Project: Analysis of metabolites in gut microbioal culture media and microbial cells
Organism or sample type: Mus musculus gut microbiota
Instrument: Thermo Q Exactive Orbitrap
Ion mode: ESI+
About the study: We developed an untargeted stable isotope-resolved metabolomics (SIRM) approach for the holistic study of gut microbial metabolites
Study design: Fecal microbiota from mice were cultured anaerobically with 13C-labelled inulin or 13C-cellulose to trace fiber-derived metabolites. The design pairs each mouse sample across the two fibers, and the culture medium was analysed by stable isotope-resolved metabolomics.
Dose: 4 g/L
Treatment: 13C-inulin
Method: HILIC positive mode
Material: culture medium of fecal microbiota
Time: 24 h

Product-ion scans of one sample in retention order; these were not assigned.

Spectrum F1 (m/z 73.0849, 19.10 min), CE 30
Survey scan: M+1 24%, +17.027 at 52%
73.0848,1000; 55.0551,631; 57.0581,170

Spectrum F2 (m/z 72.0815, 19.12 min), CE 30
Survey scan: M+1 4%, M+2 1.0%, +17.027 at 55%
72.0814,1000; 55.0551,35; 70.0658,11; 57.0581,7

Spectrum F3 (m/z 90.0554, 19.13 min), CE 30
72.0814,1000; 73.0848,55; 74.0881,18

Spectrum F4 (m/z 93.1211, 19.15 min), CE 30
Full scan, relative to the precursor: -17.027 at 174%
76.0948,1000; 75.0915,171; 74.0882,47; 91.0546,14

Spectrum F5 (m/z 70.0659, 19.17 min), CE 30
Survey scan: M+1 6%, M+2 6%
70.0659,1000; 68.0502,56; 53.0395,7; 53.0031,6

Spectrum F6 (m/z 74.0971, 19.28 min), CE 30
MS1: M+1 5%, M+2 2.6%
74.0971,1000; 72.0815,248; 55.0551,6

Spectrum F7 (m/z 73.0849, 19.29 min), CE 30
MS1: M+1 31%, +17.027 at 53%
73.0848,1000; 55.0551,745; 57.0582,147

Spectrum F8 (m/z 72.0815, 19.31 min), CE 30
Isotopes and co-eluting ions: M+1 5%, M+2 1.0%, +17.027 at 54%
72.0815,1000; 55.0551,37; 70.0659,13; 57.0581,7

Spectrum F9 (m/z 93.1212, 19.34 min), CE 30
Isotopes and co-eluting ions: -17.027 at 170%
76.0948,1000; 75.0915,147; 74.0882,43; 91.0547,15; 93.1212,13

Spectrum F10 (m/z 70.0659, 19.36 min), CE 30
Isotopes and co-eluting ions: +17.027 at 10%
70.0659,1000; 68.0502,60; 53.0030,6; 53.0395,5

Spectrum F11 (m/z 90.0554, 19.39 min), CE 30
72.0815,1000; 73.0848,61; 74.0881,18

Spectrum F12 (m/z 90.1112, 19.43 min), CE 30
72.0815,1000; 73.0848,57; 74.0881,21; 70.0659,13

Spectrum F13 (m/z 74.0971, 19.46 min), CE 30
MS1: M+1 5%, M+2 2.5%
74.0971,1000; 72.0815,222; 55.0551,7

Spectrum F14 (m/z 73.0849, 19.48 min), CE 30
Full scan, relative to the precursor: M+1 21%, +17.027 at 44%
73.0848,1000; 55.0551,627; 57.0581,104

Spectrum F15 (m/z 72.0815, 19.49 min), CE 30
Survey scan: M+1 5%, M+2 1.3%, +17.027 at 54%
72.0815,1000; 55.0551,32; 70.0659,10; 57.0582,7

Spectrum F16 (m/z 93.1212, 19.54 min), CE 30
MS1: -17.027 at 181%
76.0948,1000; 75.0915,141; 74.0882,45; 93.1211,13; 91.0548,12

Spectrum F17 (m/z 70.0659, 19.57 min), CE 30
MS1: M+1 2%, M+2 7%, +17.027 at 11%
70.0658,1000; 68.0502,59; 53.0395,8; 55.0551,6; 53.0031,6

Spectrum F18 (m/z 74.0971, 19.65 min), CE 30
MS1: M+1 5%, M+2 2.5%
74.0971,1000; 72.0815,222; 55.0551,10

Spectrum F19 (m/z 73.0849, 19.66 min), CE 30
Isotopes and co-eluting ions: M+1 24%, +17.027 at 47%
73.0849,1000; 55.0552,677; 57.0582,117

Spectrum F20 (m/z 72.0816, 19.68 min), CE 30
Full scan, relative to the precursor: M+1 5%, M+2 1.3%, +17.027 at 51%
72.0815,1000; 55.0551,36; 70.0659,10; 57.0582,8

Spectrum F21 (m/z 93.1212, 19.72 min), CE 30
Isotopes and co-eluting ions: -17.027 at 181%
76.0948,1000; 75.0915,153; 74.0882,39; 91.0548,12

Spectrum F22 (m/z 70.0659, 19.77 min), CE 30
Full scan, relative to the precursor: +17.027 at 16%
70.0658,1000; 68.0502,52

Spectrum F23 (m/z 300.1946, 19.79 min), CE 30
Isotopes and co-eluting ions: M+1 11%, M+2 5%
212.0948,1000; 213.0985,72; 89.1079,20; 214.0905,15; 72.0814,12

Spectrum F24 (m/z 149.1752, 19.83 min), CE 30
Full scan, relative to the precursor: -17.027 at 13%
72.0815,1000; 74.0882,356; 131.1454,201; 114.1190,169; 73.0848,126; 77.0990,118; 149.1752,92; 133.1520,92; 116.1257,91; 132.1487,63; 60.0727,62; 115.1223,59; 75.0914,57; 82.0531,49; 118.0633,34; 104.1257,27; 90.0739,25; 113.1154,23

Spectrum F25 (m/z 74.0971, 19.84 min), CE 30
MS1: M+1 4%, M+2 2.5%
74.0971,1000; 72.0815,228; 55.0551,8

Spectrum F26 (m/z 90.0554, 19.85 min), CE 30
72.0815,1000; 73.0848,61; 74.0882,21

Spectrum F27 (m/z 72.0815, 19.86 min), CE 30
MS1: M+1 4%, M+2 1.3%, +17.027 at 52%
72.0815,1000; 55.0551,35; 70.0659,11; 57.0582,9

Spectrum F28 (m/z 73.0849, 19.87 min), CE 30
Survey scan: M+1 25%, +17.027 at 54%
73.0848,1000; 55.0551,763; 57.0582,173

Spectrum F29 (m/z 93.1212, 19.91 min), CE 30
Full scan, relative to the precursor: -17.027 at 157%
76.0949,1000; 75.0915,163; 74.0882,44; 91.0547,12

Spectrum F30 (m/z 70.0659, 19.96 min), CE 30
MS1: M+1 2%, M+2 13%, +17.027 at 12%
70.0659,1000; 68.0502,53; 53.0031,6; 53.0394,5

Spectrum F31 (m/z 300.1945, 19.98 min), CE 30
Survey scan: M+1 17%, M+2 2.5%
212.0949,1000; 213.0987,76; 89.1079,24; 72.0815,14; 214.0906,12; 53.0230,10

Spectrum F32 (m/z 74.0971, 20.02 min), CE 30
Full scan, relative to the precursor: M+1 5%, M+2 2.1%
74.0971,1000; 72.0815,225; 55.0551,5

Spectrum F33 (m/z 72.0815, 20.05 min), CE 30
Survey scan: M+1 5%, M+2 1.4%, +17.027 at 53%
72.0815,1000; 55.0551,36; 70.0659,11; 57.0582,7

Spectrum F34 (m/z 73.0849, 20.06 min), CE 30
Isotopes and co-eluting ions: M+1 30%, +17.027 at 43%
73.0849,1000; 55.0551,761; 57.0582,155

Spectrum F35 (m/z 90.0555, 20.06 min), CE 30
72.0815,1000; 73.0848,57; 74.0882,19; 88.0762,12; 70.0659,10

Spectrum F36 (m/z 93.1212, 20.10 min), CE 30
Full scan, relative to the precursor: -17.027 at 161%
76.0948,1000; 75.0915,149; 74.0881,46; 93.1212,13

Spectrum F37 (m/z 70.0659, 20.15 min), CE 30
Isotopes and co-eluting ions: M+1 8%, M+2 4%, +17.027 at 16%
70.0659,1000; 68.0502,56; 53.0031,6

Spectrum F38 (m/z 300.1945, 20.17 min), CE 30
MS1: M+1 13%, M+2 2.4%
212.0949,1000; 213.0986,78; 89.1079,21; 72.0814,16; 214.0907,12

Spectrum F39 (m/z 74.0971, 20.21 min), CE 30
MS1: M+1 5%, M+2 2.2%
74.0971,1000; 72.0815,218; 55.0551,9

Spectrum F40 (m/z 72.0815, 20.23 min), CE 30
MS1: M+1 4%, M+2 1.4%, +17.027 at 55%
72.0815,1000; 55.0551,50; 70.0659,16; 57.0582,10

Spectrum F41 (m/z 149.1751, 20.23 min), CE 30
72.0815,1000; 74.0881,382; 114.1189,217; 131.1453,214; 77.0990,135; 73.0848,121; 133.1519,102; 116.1256,94; 149.1751,91; 132.1487,75; 115.1223,75; 60.0727,67; 75.0914,65; 104.1257,31; 102.0918,27; 147.1684,24; 84.0813,23; 76.0950,21

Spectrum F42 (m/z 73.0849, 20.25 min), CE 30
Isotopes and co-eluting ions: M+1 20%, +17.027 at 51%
73.0848,1000; 55.0551,632; 57.0582,176

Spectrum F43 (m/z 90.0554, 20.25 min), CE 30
72.0815,1000; 73.0848,57; 74.0881,19; 88.0762,11

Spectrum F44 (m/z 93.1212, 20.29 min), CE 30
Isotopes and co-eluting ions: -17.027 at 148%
76.0949,1000; 75.0915,166; 74.0882,46; 91.0548,14; 93.1212,11

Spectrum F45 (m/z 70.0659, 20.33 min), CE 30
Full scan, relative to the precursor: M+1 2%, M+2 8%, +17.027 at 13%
70.0659,1000; 68.0503,51; 53.0394,15; 53.0031,6

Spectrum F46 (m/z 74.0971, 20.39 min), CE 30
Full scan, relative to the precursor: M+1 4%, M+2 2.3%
74.0971,1000; 72.0815,228; 55.0551,8

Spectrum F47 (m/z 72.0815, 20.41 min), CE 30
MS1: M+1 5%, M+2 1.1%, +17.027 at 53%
72.0815,1000; 55.0551,47; 70.0659,16; 57.0581,9

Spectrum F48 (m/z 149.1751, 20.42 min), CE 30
72.0815,1000; 74.0882,390; 114.1190,213; 131.1453,213; 73.0848,134; 77.0990,127; 133.1519,89; 149.1751,88; 132.1486,87; 116.1256,82; 115.1224,65; 75.0914,60; 60.0727,45; 104.1257,32; 147.1684,26; 102.0917,25; 130.1420,20; 84.0813,20

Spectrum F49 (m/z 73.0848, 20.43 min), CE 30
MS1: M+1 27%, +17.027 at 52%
73.0848,1000; 55.0551,848; 57.0456,205

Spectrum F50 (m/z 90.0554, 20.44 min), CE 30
72.0815,1000; 73.0848,59; 70.0659,19; 74.0882,17; 88.0762,12

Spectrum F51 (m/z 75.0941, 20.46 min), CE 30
73.0849,1000; 75.0915,711

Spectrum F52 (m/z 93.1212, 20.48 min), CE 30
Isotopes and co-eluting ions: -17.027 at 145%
76.0948,1000; 75.0915,168; 74.0882,54; 91.0547,19; 93.1211,14

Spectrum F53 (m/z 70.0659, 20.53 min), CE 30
70.0659,1000; 68.0503,49; 53.0031,6; 53.0395,6

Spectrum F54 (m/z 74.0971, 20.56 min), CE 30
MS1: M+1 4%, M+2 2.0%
74.0971,1000; 72.0815,188; 55.0551,9

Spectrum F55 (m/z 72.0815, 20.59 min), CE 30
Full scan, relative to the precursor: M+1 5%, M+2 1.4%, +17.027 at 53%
72.0815,1000; 55.0551,42; 70.0658,13; 57.0582,9

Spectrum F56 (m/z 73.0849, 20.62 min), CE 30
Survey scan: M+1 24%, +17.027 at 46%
73.0848,1000; 55.0551,902; 57.0456,142

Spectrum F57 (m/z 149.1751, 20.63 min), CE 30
72.0815,1000; 74.0882,400; 131.1453,212; 114.1189,189; 73.0848,129; 77.0990,118; 149.1751,106; 133.1520,89; 116.1256,86; 132.1487,71; 115.1223,58; 60.0727,55; 75.0914,55; 104.1258,32; 147.1682,30; 76.0949,21; 78.1024,19; 102.0917,18

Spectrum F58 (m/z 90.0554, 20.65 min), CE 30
72.0814,1000; 73.0848,60; 74.0881,19; 70.0658,15; 88.0761,12

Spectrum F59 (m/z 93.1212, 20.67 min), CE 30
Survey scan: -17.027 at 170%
76.0948,1000; 75.0915,161; 74.0882,50; 91.0546,19

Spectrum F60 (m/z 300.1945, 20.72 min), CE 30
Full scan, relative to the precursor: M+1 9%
212.0948,1000; 213.0986,69; 89.1078,20; 72.0814,17; 53.0230,10

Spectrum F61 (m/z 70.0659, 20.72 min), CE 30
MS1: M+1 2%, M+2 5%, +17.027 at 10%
70.0658,1000; 68.0502,54; 53.0395,8

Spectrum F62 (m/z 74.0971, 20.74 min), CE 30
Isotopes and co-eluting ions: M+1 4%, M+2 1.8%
74.0971,1000; 72.0815,153

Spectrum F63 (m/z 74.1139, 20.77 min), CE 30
72.0815,1000; 55.0551,37

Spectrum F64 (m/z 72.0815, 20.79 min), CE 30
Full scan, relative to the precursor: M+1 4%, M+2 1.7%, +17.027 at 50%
72.0815,1000; 55.0551,48; 70.0659,13; 57.0582,8

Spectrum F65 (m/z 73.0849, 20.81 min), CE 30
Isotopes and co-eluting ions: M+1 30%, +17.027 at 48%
73.0848,1000; 55.0551,795; 57.0582,96

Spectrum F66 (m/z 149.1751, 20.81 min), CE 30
72.0815,1000; 74.0882,350; 131.1453,204; 114.1190,202; 73.0848,132; 77.0990,119; 149.1751,116; 133.1520,92; 116.1256,81; 75.0915,75; 132.1486,65; 115.1223,62; 60.0726,52; 104.1257,43; 102.0915,27; 147.1681,24; 113.1156,24; 78.1023,24

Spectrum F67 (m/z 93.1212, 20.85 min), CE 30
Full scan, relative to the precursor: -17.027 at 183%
76.0949,1000; 75.0915,144; 74.0882,34; 91.0547,25

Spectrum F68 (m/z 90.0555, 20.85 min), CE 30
72.0815,1000; 73.0848,60; 74.0882,20; 88.0762,11; 70.0659,11

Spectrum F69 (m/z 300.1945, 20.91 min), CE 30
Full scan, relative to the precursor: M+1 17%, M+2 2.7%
212.0948,1000; 213.0986,69; 89.1078,20; 72.0814,17

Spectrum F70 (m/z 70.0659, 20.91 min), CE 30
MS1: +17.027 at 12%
70.0658,1000; 68.0502,48; 53.0394,13; 53.0031,5

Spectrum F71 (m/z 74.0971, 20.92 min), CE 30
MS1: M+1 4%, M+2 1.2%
74.0971,1000; 72.0815,123; 55.0551,6

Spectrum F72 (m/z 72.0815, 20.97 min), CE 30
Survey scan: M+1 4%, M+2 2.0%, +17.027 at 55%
72.0815,1000; 55.0551,48; 70.0659,15; 57.0582,9

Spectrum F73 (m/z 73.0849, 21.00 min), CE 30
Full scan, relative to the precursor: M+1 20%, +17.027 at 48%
73.0848,1000; 55.0551,769; 57.0582,235; 57.0456,132

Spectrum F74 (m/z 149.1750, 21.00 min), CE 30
72.0815,1000; 74.0882,349; 131.1452,231; 114.1189,202; 73.0848,143; 77.0990,129; 133.1519,119; 149.1751,106; 116.1256,85; 75.0915,82; 60.0727,71; 132.1486,70; 115.1222,66; 104.1258,40; 78.1024,24; 130.1419,24; 58.0659,20; 147.1685,19
